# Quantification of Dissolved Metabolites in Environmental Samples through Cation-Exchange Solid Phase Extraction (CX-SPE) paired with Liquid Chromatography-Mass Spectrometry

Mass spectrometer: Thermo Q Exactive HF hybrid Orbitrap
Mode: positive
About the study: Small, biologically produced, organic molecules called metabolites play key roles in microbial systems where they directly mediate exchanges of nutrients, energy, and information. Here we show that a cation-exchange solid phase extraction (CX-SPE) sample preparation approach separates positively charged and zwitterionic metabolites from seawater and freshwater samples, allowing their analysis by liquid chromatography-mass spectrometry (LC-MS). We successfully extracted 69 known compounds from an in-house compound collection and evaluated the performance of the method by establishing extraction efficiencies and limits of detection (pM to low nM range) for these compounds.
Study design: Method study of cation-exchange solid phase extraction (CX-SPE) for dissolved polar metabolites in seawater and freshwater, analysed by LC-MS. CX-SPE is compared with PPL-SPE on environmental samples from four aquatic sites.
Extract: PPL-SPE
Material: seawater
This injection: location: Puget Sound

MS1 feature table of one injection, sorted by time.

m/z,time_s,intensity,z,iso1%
162.103,78,3.1e4,-,-
131.082,78,1.8e4,-,-
158.081,78,1.8e4,-,-
247.166,79,2.3e4,-,-
383.133,79,2.3e4,-,-
220.169,79,2.1e4,-,-
421.048,79,2.1e4,-,-
96.058,79,1.9e4,-,-
190.097,79,1.9e4,-,-
382.201,80,2.1e4,-,-
536.165,81,3.8e4,-,-
213.160,81,2.7e4,-,-
120.066,81,2.3e4,-,-
256.263,81,2.3e4,-,-
145.097,81,2.1e4,-,-
702.213,82,2.5e4,-,-
372.961,82,2.3e4,-,-
214.099,83,1.7e5,1,9
554.176,83,3.8e4,1,51
524.215,83,1.9e4,-,-
628.195,84,3.0e4,-,-
356.243,85,8.0e4,-,-
369.239,85,6.0e4,-,-
236.164,85,3.2e4,-,-
311.185,87,7.7e4,-,-
450.212,88,2.8e4,-,-
298.178,88,2.4e4,-,-
269.174,89,1.8e5,-,-
300.217,89,1.0e5,-,-
438.248,89,3.5e4,-,-
438.179,89,3.0e4,-,-
454.244,89,2.9e4,-,-
404.191,89,2.8e4,-,-
406.222,89,2.3e4,-,-
482.238,89,2.2e4,-,-
255.159,90,1.6e5,-,-
98.985,90,7.8e4,-,-
318.227,90,5.2e4,-,-
314.233,91,4.4e4,-,-
331.223,91,3.4e4,-,-
436.233,91,2.7e4,-,-
200.201,92,8.4e4,-,-
327.228,92,4.2e4,-,-
317.206,92,4.0e4,-,-
306.155,95,7.6e4,-,-
310.222,95,5.0e4,-,-
205.144,96,1.8e5,-,-
288.217,96,1.4e5,-,-
286.201,96,1.3e5,-,-
199.169,96,1.3e5,-,-
267.159,96,1.1e5,-,-
330.227,96,1.0e5,-,-
253.122,96,9.8e4,-,-
177.127,96,9.6e4,-,-
293.196,96,9.3e4,-,-
296.170,96,9.3e4,-,-
222.170,96,8.0e4,-,-
384.296,96,7.9e4,-,-
271.202,96,7.8e4,-,-
229.107,96,6.9e4,-,-
302.233,96,6.4e4,-,-
223.169,96,5.9e4,-,-
316.175,97,2.0e5,-,-
213.148,97,2.0e5,-,-
228.196,97,2.0e5,-,-
292.139,97,1.9e5,-,-
279.170,97,1.7e5,-,-
241.143,97,1.6e5,-,-
272.186,97,1.3e5,-,-
374.217,97,1.3e5,-,-
299.197,97,1.2e5,-,-
285.105,97,1.2e5,-,-
343.223,97,1.1e5,-,-
135.117,97,1.1e5,-,-
371.217,97,1.0e5,-,-
328.212,97,9.7e4,-,-
382.222,97,9.6e4,-,-
358.222,97,9.1e4,-,-
301.212,97,8.9e4,-,-
258.206,97,8.7e4,-,-
333.166,97,8.6e4,-,-
202.180,97,8.1e4,-,-
191.164,97,7.5e4,-,-
309.170,97,7.3e4,-,-
402.212,97,7.0e4,-,-
404.228,97,7.0e4,-,-
299.149,97,6.8e4,-,-
239.164,97,6.7e4,-,-
372.238,97,6.5e4,-,-
269.201,97,6.2e4,-,-
347.183,97,5.9e4,-,-
221.154,97,5.8e4,-,-
415.243,97,5.8e4,-,-
402.248,97,5.7e4,-,-
474.291,97,5.7e4,-,-
409.233,97,5.5e4,-,-
219.138,97,5.5e4,-,-
211.169,97,5.5e4,-,-
431.239,97,5.3e4,-,-
432.238,97,5.3e4,-,-
236.164,97,5.3e4,-,-
437.228,97,4.9e4,-,-
193.159,97,4.8e4,-,-
357.238,97,4.7e4,-,-
344.243,97,4.4e4,-,-
316.212,98,1.7e5,-,-
330.191,98,1.6e5,-,-
244.191,98,1.6e5,-,-
357.201,98,1.4e5,-,-
326.254,98,1.3e5,-,-
285.181,98,1.2e5,-,-
101.060,98,1.1e5,-,-
243.159,98,1.0e5,-,-
157.122,98,8.8e4,-,-
279.159,98,8.7e4,-,-
257.186,98,8.4e4,-,-
153.127,98,8.2e4,-,-
321.170,98,7.9e4,-,-
280.175,98,7.8e4,-,-
307.154,98,7.6e4,-,-
388.233,98,7.6e4,-,-
341.207,98,7.2e4,-,-
145.101,98,6.7e4,-,-
113.096,98,5.8e4,-,-
378.191,98,5.5e4,-,-
206.154,98,5.3e4,-,-
316.139,98,5.0e4,-,-
125.096,98,1.9e5,-,-
258.170,98,1.9e5,-,-
139.112,98,1.7e5,-,-
344.207,98,1.7e5,-,-
243.170,98,1.7e5,-,-
165.127,98,1.6e5,-,-
163.112,98,1.4e5,-,-
179.143,98,1.3e5,-,-
155.070,98,1.3e5,-,-
197.154,98,1.1e5,-,-
271.154,98,1.0e5,-,-
608.385,98,7.1e4,-,-
307.190,98,5.6e4,-,-
313.165,98,5.4e4,-,-
413.228,98,5.2e4,-,-
235.133,99,1.1e5,-,-
158.154,99,1.0e5,-,-
260.222,99,6.6e4,-,-
270.170,99,6.5e4,-,-
85.065,99,5.4e4,-,-
203.106,99,5.4e4,-,-
379.222,99,5.2e4,-,-
244.154,100,2.0e5,-,-
329.207,100,1.8e5,-,-
251.127,100,1.8e5,-,-
192.138,100,1.7e5,-,-
315.110,100,1.5e5,-,-
360.202,100,1.4e5,-,-
207.159,100,1.4e5,-,-
269.138,100,1.4e5,-,-
115.076,100,1.3e5,-,-
271.165,100,1.3e5,-,-
161.132,100,1.2e5,-,-
191.107,100,1.1e5,-,-
229.154,100,1.0e5,-,-
131.086,100,9.9e4,-,-
326.196,100,9.1e4,-,-
390.212,100,8.7e4,-,-
293.138,100,8.1e4,-,-
310.165,100,7.5e4,-,-
396.238,100,6.6e4,-,-
264.232,100,6.3e4,-,-
399.212,100,5.7e4,-,-
137.060,100,5.6e4,-,-
316.223,100,5.4e4,-,-
199.097,101,2.0e5,-,-
147.117,101,2.0e5,-,-
226.180,101,2.0e5,-,-
300.180,101,1.9e5,-,-
195.102,101,1.9e5,-,-
209.117,101,1.8e5,-,-
313.176,101,1.8e5,-,-
272.150,101,1.7e5,-,-
332.170,101,1.7e5,-,-
223.133,101,1.7e5,-,-
255.123,101,1.6e5,-,-
253.143,101,1.5e5,-,-
209.154,101,1.5e5,-,-
181.086,101,1.5e5,-,-
219.123,101,1.5e5,-,-
265.143,101,1.4e5,-,-
302.160,101,1.4e5,-,-
236.149,101,1.4e5,-,-
346.186,101,1.4e5,-,-
286.165,101,1.4e5,-,-
303.191,101,1.4e5,-,-
183.138,101,1.4e5,-,-
257.138,101,1.3e5,-,-
173.081,101,1.3e5,-,-
281.138,101,1.3e5,-,-
317.170,101,1.3e5,-,-
314.196,101,1.3e5,-,-
177.091,101,1.2e5,-,-
